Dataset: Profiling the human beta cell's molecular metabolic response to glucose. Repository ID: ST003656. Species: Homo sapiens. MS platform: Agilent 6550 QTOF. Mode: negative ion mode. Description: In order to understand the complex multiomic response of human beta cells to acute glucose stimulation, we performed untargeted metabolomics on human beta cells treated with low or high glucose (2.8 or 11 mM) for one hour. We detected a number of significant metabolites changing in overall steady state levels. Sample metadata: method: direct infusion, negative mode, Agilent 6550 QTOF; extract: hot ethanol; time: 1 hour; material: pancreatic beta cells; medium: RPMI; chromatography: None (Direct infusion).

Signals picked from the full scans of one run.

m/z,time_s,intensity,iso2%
394.996,34,2.2e4,-
436.984,34,2.1e4,-
883.533,34,2.1e4,-
916.590,34,2.0e4,-
862.553,34,2.0e4,-
750.538,34,1.9e4,-
846.581,34,1.9e4,-
930.560,34,1.9e4,-
804.595,34,1.9e4,-
646.694,35,1.7e5,-
360.827,35,1.5e5,-
488.788,35,1.4e5,-
504.759,35,1.4e5,-
362.824,35,1.4e5,-
502.762,35,1.1e5,-
648.691,35,1.1e5,-
318.839,35,1.1e5,-
644.697,35,1.1e5,-
402.815,35,8.4e4,-
632.720,35,7.6e4,-
506.756,35,6.6e4,-
432.202,35,5.0e4,33
435.957,35,4.6e4,-
490.785,35,4.1e4,-
322.833,35,3.3e4,-
792.529,35,2.5e4,-
454.184,35,2.3e4,-
560.719,35,2.0e4,-
298.943,35,5.5e5,-
662.664,35,1.8e5,-
376.797,35,1.4e5,-
664.661,35,1.4e5,-
520.729,35,1.2e5,-
660.667,35,9.5e4,-
220.890,35,8.9e4,-
380.791,35,8.3e4,-
420.782,35,8.1e4,-
522.726,35,7.1e4,-
666.658,35,6.0e4,-
353.008,35,5.3e4,-
438.750,35,4.9e4,-
364.821,35,4.6e4,-
422.779,35,3.8e4,-
355.005,35,3.6e4,-
594.658,35,3.5e4,93
684.625,35,2.7e4,-
460.774,35,2.6e4,-
249.080,35,2.4e4,-
524.723,35,2.4e4,-
452.955,35,2.3e4,-
94.926,36,1.3e6,-
295.050,36,6.6e5,37
268.801,36,5.4e5,-
252.831,36,5.2e5,-
250.833,36,4.1e5,-
96.922,36,3.9e5,-
270.798,36,3.6e5,-
266.804,36,3.4e5,-
254.827,36,2.6e5,-
368.747,36,2.2e5,-
234.863,36,2.2e5,-
236.860,36,2.1e5,-
370.744,36,1.8e5,-
378.795,36,1.8e5,-
678.635,36,1.8e5,-
394.765,36,1.6e5,-
696.602,36,1.6e5,-
326.759,36,1.5e5,-
694.605,36,1.5e5,-
352.777,36,1.4e5,-
152.884,36,1.2e5,-
560.590,36,1.2e5,-
210.842,36,1.2e5,-
502.632,36,1.2e5,-
328.756,36,1.2e5,-
366.750,36,1.1e5,-
712.573,36,1.1e5,-
562.587,36,1.1e5,-
396.762,36,1.1e5,-
412.732,36,1.0e5,-
208.845,36,9.5e4,-
500.634,36,9.1e4,-
444.673,36,8.9e4,-
504.628,36,8.9e4,-
710.575,36,8.6e4,-
354.774,36,8.5e4,-
350.780,36,8.5e4,-
682.628,36,8.4e4,-
558.593,36,8.4e4,-
714.569,36,8.3e4,-
536.700,36,8.1e4,-
676.637,36,7.9e4,-
134.916,36,7.8e4,-
728.543,36,7.8e4,-
794.421,36,7.6e4,-
294.818,36,7.3e4,-
324.762,36,7.2e4,-
238.857,36,6.8e4,-
796.419,36,6.7e4,-
426.706,36,6.6e4,-
